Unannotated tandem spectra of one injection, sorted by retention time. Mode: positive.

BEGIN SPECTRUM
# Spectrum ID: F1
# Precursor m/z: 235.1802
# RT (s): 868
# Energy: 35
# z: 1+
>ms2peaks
86.0880:84
151.1790:11
166.1048:100
221.1060:4
END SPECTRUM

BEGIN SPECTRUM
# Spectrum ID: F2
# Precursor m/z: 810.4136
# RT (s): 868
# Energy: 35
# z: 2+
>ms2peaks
308.2151:4
456.2498:3
665.8572:9
666.5085:10
679.7952:39
680.5214:42
681.4775:5
722.6768:19
723.6082:4
728.1243:5
736.4656:100
737.2018:69
788.0883:20
788.9926:6
793.0989:7
793.8484:6
801.7179:20
994.3325:6
1065.4910:11
1066.4421:6
1164.4781:26
1165.4482:16
1166.4888:7
1221.5513:11
1222.5692:7
1223.4685:3
END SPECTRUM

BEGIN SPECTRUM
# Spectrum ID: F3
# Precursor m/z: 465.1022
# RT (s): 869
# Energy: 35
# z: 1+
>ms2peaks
299.1239:11
303.0630:10
315.1211:8
317.0906:11
327.0606:19
341.2449:8
345.0413:100
346.0972:4
369.0956:34
370.1961:4
399.0979:15
400.3430:5
401.0488:23
411.0873:11
419.0453:6
429.0138:30
430.0588:5
445.0415:3
446.4117:10
447.0883:90
448.1707:17
END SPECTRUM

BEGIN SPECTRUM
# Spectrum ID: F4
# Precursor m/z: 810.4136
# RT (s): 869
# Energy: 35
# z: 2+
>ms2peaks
308.2483:4
456.2145:4
538.2882:4
666.0727:21
667.0280:6
679.8063:42
680.6119:56
722.3575:11
723.0953:15
727.6514:5
736.3755:92
737.1699:100
788.0844:28
788.9308:5
792.7512:4
793.5905:11
801.9059:48
994.3162:7
995.3613:3
1065.4591:12
1066.4624:6
1164.4407:31
1165.4739:19
1166.4675:7
1221.4613:13
1222.4749:8
1223.4756:4
END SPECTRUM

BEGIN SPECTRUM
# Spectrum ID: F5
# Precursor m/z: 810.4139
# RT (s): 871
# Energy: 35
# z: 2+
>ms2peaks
439.1902:3
456.3173:3
665.8081:14
666.6203:10
680.0806:86
680.9424:14
681.7229:3
722.6658:20
723.5820:4
727.6915:7
728.5899:3
736.3273:81
737.0955:100
787.8169:17
788.5868:15
793.1494:8
794.0732:6
801.3866:7
802.0558:19
994.3461:7
995.3106:3
1065.5144:14
1066.6472:6
1164.3438:28
1165.4647:15
1166.4548:7
1221.5383:10
1222.4854:9
END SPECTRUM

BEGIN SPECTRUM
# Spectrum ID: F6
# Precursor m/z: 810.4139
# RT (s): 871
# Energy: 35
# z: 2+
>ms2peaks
308.2534:4
456.3118:4
665.8336:9
666.5914:12
680.1318:76
681.0905:13
722.6652:20
723.5576:5
727.8502:6
736.3807:91
737.1437:100
788.1374:24
788.9184:4
793.5662:9
801.7834:42
802.5405:14
994.4651:7
1065.3937:12
1066.4568:8
1164.4939:26
1165.5164:19
1166.4734:7
1221.4911:12
1222.5312:11
END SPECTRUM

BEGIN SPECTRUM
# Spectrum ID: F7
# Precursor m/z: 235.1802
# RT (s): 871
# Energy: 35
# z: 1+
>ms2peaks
86.0629:88
87.0570:39
151.0342:13
166.0754:100
221.1828:3
END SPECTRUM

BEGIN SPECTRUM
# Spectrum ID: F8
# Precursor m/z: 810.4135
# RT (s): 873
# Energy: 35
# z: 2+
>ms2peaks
666.0212:14
666.9270:4
680.0535:58
681.0561:12
722.5594:15
723.5971:4
728.2748:5
736.5807:100
737.5720:27
788.0670:16
789.0865:4
793.3585:6
794.1799:4
801.7844:20
994.3813:5
1065.4304:9
1066.4495:5
1164.4248:22
1165.5222:12
1166.5430:4
1221.4998:8
1222.5736:5
END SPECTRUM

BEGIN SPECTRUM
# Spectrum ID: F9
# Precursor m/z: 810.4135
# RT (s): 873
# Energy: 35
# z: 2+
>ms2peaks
308.3000:4
456.2689:5
666.0961:23
666.9959:7
670.9337:3
679.8414:41
680.4805:50
681.3693:4
682.0701:3
722.6157:17
723.5536:6
727.5663:5
728.4181:5
736.3745:100
737.0186:90
738.0513:12
788.0450:28
789.0892:7
793.2297:8
794.0530:7
801.7515:46
802.4919:14
994.2427:6
995.4299:4
1065.4161:10
1066.4126:7
1164.4976:35
1165.5222:20
1166.6008:7
1221.4995:12
1222.5242:7
1223.4976:4
END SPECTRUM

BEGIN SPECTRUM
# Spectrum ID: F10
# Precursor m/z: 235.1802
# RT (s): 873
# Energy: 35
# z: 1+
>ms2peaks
86.0423:77
87.0580:40
151.0629:13
166.1181:100
221.0261:4
END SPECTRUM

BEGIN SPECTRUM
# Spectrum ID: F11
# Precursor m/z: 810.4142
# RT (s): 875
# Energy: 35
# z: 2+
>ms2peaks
456.1959:3
665.8187:6
666.4514:8
679.7848:28
680.5249:29
681.5471:3
722.6206:12
727.6007:3
736.5849:100
737.5392:22
787.8531:9
788.5696:10
793.5345:5
801.8000:11
994.4196:5
1065.4167:8
1066.4664:4
1164.4197:19
1165.5059:11
1166.5332:4
1221.4805:8
1222.4861:5
END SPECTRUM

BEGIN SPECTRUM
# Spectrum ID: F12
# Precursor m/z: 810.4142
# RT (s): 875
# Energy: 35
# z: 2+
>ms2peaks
666.0963:12
680.0177:45
680.9595:13
722.5904:14
723.4685:3
736.5704:100
737.5273:23
787.8021:10
788.5696:10
793.3993:5
794.2039:5
801.7968:26
802.6121:7
994.3433:3
995.3884:3
1065.3944:7
1066.4110:5
1164.4502:22
1165.4657:12
1166.5831:4
1221.5627:7
1222.5615:6
END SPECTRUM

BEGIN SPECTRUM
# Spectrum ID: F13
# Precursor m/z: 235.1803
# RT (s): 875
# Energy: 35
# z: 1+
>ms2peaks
86.0721:87
87.0774:43
151.0529:14
166.0370:100
217.9857:4
221.0858:3
END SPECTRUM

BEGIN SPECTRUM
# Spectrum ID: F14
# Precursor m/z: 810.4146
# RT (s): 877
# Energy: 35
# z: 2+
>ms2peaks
666.1227:13
680.0258:50
681.0668:10
722.3849:7
723.0023:9
728.0646:4
736.6010:100
737.6143:16
788.0531:15
789.0379:4
792.9091:4
793.6686:7
801.8982:15
994.4451:5
1065.4119:8
1066.4506:5
1164.4255:21
1165.4744:11
1166.5294:5
1221.4836:9
1222.5333:6
END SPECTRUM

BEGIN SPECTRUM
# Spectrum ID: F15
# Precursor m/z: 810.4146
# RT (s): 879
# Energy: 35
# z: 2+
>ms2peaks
666.1086:13
679.8299:28
680.4495:24
722.4017:7
723.0815:6
727.7266:3
736.6918:100
787.8622:8
788.5668:7
793.5472:5
801.8391:31
802.4579:7
994.4066:4
1065.4865:9
1164.4365:20
1165.5500:11
1221.5093:8
1222.4698:5
END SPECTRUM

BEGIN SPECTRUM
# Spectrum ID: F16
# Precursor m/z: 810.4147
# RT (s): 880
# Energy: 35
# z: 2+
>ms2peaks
666.1600:19
680.0482:54
681.0440:4
722.6600:17
727.7569:4
736.5846:100
737.5024:11
787.8273:9
788.6039:9
793.2059:4
794.0389:4
801.7590:36
802.5570:11
994.4263:5
995.5225:4
1065.4268:9
1066.4626:4
1164.4678:22
1165.4659:15
1166.4089:3
1221.3787:9
1222.5186:6
END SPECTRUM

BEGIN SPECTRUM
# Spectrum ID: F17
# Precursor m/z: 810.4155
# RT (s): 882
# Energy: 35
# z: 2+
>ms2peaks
308.1062:4
439.1262:4
456.2014:5
555.2945:3
666.0928:27
680.0602:92
681.0251:14
722.5906:29
727.6230:4
736.3351:100
737.0165:75
788.1627:29
793.5939:9
801.4219:10
802.0409:63
994.4177:7
995.4424:4
1065.4033:16
1066.4829:9
1164.4832:37
1165.4707:21
1221.4568:15
1222.4760:10
1358.5333:4
END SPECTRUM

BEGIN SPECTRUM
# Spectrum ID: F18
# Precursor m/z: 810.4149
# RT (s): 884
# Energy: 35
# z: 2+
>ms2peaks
665.7736:7
666.4968:8
680.0786:51
681.0649:4
722.6260:14
736.6224:100
787.9107:9
788.5999:8
793.2438:4
801.4651:7
802.0852:30
994.3726:4
1065.4669:8
1066.4508:4
1164.4758:20
1165.4493:10
1221.5637:9
1222.5212:5
END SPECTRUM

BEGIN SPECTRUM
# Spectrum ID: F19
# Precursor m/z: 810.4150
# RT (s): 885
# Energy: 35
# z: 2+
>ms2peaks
308.2083:4
439.1450:4
456.1430:4
555.2463:4
665.8705:17
666.4987:10
671.3992:4
679.8824:64
680.5168:43
722.4099:17
723.2068:12
727.8644:7
736.3148:100
736.9690:90
787.8320:13
788.4622:17
793.0192:8
793.8516:7
801.9508:77
994.4329:9
1065.4038:17
1066.3944:8
1164.4670:35
1165.5012:22
1166.5537:3
1221.5275:15
1222.4659:9
1358.5884:4
END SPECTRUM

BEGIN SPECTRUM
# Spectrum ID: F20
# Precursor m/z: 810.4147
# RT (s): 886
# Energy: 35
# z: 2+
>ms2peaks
666.0901:13
679.8098:29
680.5546:33
722.6604:14
727.8457:6
735.9809:4
736.6016:100
737.5659:23
787.8336:11
788.6834:10
792.6783:3
793.5327:7
801.7197:17
994.4580:5
1065.5447:8
1066.4913:4
1164.4114:22
1165.4774:13
1166.6345:4
1221.5286:9
1222.5531:5
END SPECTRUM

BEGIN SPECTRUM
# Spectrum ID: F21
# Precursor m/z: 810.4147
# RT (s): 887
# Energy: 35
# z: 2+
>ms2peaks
666.2392:13
680.1548:42
680.9991:10
722.3727:4
723.1570:13
736.8582:100
788.2377:9
788.9927:6
793.6324:4
801.7997:16
802.4354:33
995.5135:3
1065.3861:5
1066.4294:6
1164.4868:13
1165.4922:15
1166.4805:5
1221.5649:5
1222.5618:8
END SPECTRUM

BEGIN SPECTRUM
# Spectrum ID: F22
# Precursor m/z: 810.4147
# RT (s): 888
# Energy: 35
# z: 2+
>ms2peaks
308.2048:6
439.2114:3
456.2684:3
666.0905:22
666.8597:3
671.4110:3
680.0916:87
681.0616:17
722.6266:23
723.6127:5
727.7856:9
736.3564:100
737.1434:96
788.1343:26
789.1418:6
793.2565:10
794.2078:5
801.8857:27
994.4016:6
995.3684:3
1065.5143:11
1066.5042:8
1164.5070:34
1165.5074:18
1166.5475:8
1221.4399:13
1222.5924:10
1223.5450:3
1359.6445:3
END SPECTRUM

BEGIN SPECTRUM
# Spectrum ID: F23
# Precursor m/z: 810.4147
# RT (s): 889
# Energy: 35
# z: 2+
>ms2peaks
308.2047:5
456.2574:5
538.2992:4
665.8051:11
666.5397:16
680.0710:82
681.0418:18
722.3210:10
723.0007:9
723.7578:3
727.6531:5
728.5540:4
736.3553:100
736.9625:70
737.6107:35
788.1109:25
789.0443:8
793.0804:5
793.7630:6
801.3843:11
802.0718:46
994.3403:6
995.4045:5
1065.4852:14
1066.4717:8
1164.4426:31
1165.4465:20
1166.5155:6
1221.5448:13
1222.6455:10
END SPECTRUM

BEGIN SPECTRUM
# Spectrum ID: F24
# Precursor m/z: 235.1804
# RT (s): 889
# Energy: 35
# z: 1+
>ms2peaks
86.0791:90
87.0546:38
151.0157:12
166.0671:100
221.1768:4
END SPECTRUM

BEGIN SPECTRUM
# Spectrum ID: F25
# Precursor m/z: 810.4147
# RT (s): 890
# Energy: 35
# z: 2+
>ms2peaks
308.2116:4
666.0729:18
667.1270:3
680.0600:71
681.0298:14
722.4188:10
723.0649:11
727.7256:5
728.5804:6
736.4613:100
737.1038:65
737.9877:5
787.8304:13
788.5091:10
789.2422:5
793.5004:14
801.7526:18
802.5294:4
994.4431:8
995.5435:3
1065.4443:12
1066.4795:7
1164.4502:26
1165.4675:16
1166.4813:6
1221.4561:8
1222.5256:9
1223.5940:4
END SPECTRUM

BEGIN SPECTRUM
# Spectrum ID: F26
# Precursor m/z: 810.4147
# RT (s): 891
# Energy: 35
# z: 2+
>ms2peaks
666.1112:12
679.5193:3
680.2061:55
681.4949:5
722.3983:7
723.0588:8
727.6534:3
728.4655:3
736.6039:100
737.4432:21
738.2429:4
787.7484:7
788.3693:8
789.0037:5
793.2952:6
801.7809:27
802.5031:6
994.3931:5
1065.4578:7
1066.4703:5
1164.4427:16
1165.4785:14
1166.4996:4
1221.5299:8
1222.5022:5
END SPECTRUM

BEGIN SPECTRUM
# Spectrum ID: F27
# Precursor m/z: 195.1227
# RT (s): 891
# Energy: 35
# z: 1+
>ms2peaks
88.9940:92
107.0220:11
133.0401:100
138.1215:22
151.1071:19
153.0029:5
177.1435:48
END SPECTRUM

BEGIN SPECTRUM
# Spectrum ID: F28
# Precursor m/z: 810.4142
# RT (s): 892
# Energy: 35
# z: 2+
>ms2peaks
308.2182:4
456.2009:3
665.8123:11
666.5651:15
679.8050:45
680.5802:54
682.1456:3
722.3072:11
723.1224:9
727.6679:6
736.3631:100
737.0293:83
737.9803:9
787.9196:21
788.7923:12
793.1597:7
794.0644:8
801.7875:22
802.4360:5
994.2845:8
995.4299:4
1065.4937:13
1066.4408:7
1164.4729:30
1165.4661:17
1166.5472:6
1221.4596:9
1222.4905:9
1223.4990:3
END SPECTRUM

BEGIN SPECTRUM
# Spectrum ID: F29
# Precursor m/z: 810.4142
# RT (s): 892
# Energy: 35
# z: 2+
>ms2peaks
665.8248:6
666.4442:7
680.1086:49
681.1115:9
722.6515:11
723.6577:3
736.6280:100
737.6480:17
787.7162:9
788.6024:9
793.5773:6
801.7892:23
802.6749:7
994.4148:4
1065.4126:7
1066.4756:4
1164.4672:17
1165.4802:12
1166.4824:4
1221.4426:7
1222.6075:5
END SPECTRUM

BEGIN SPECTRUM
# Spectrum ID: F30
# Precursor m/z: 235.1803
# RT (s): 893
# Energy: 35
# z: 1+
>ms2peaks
86.0499:86
87.0514:45
151.0408:11
166.0575:100
END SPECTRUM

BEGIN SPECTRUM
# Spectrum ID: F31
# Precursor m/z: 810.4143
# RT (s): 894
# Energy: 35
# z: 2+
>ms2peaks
308.2487:4
456.2734:3
555.1947:3
665.7993:10
666.5327:10
679.7914:35
680.5901:53
722.3713:11
722.9907:7
727.6740:5
728.6928:4
736.3039:81
737.0852:100
787.8221:13
788.5826:16
793.1539:8
794.0083:7
801.7969:37
802.5381:9
994.3774:5
995.4485:4
1065.4885:12
1066.4720:6
1164.4015:26
1165.4880:19
1166.5720:6
1221.5248:13
1222.5746:8
1358.4608:3
END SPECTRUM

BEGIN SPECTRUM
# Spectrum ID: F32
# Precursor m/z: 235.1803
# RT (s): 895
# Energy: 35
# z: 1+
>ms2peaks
86.0747:84
87.0843:39
151.0547:14
166.0727:100
221.0130:3
END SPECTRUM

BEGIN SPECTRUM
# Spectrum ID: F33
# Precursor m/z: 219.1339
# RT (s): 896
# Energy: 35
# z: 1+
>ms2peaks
132.0653:63
133.1387:3
173.1106:100
174.1492:9
176.9214:13
184.0707:4
201.0574:86
202.1751:18
END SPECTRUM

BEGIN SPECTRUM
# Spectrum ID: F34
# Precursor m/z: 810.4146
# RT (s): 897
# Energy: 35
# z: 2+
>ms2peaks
308.0958:4
666.1031:19
666.9857:6
680.1488:70
680.9908:19
722.3234:8
723.0749:16
728.0351:5
736.3583:48
737.0300:100
737.9484:4
787.8027:5
788.5862:20
793.8508:8
801.7911:35
802.4820:51
994.3630:5
995.4293:5
1065.4648:10
1066.4716:10
1067.4098:5
1164.3842:20
1165.4121:24
1166.4819:8
1221.5303:8
1222.5391:12
1223.6136:4
END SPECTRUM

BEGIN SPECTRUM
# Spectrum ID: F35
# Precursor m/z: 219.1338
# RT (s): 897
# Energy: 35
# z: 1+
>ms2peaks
86.0499:4
90.0698:5
132.0728:63
133.0889:4
173.1301:100
174.1914:8
176.8790:12
184.0593:5
201.0613:80
202.0444:21
END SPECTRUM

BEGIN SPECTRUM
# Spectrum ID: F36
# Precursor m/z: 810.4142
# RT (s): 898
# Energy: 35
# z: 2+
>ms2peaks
308.3104:4
456.2085:4
665.8094:11
666.4297:11
671.1627:3
679.7931:48
680.5159:56
681.4630:6
722.3271:10
723.0945:15
727.9324:4
736.3907:100
737.0568:96
738.0090:5
788.1575:34
789.2205:5
792.7725:6
793.3768:6
793.9943:8
801.7767:26
802.6117:4
994.3398:7
995.3229:4
1065.4062:15
1066.4119:9
1067.3231:3
1164.4430:33
1165.4797:21
1166.4229:8
1221.4607:13
1222.4871:10
1223.4484:4
END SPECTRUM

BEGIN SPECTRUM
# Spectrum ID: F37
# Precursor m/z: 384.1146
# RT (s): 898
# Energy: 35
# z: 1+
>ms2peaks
252.0844:100
253.1953:9
END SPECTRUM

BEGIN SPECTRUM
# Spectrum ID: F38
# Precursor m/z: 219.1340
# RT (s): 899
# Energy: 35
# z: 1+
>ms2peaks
86.1230:5
90.0645:16
132.0807:69
173.1169:100
174.0790:11
176.8079:12
184.0624:11
201.1163:93
202.1989:34
END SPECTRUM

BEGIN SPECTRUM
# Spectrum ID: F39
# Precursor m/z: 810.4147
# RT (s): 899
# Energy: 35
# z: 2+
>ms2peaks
666.1115:12
667.0299:3
680.0772:47
681.0457:10
722.4321:6
723.0684:7
727.6694:3
736.0800:6
736.7455:100
737.9991:6
787.7945:7
788.5646:9
793.1472:7
801.9935:12
994.4092:4
1065.4744:9
1066.5056:4
1164.4240:19
1165.5081:11
1221.4659:6
1222.4448:5
END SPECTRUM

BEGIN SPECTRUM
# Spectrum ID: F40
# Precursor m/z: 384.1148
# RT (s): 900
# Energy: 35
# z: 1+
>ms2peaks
252.0946:100
253.1068:8
END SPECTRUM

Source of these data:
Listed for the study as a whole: Jatropha curcas, blank sample
Instrument: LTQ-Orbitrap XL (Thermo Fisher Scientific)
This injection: organism: Jatropha curcas; isolate: KDRI2022_SE15_JC0001; dev stage: stage 1 (female flower-buds); tissue: fruit
Data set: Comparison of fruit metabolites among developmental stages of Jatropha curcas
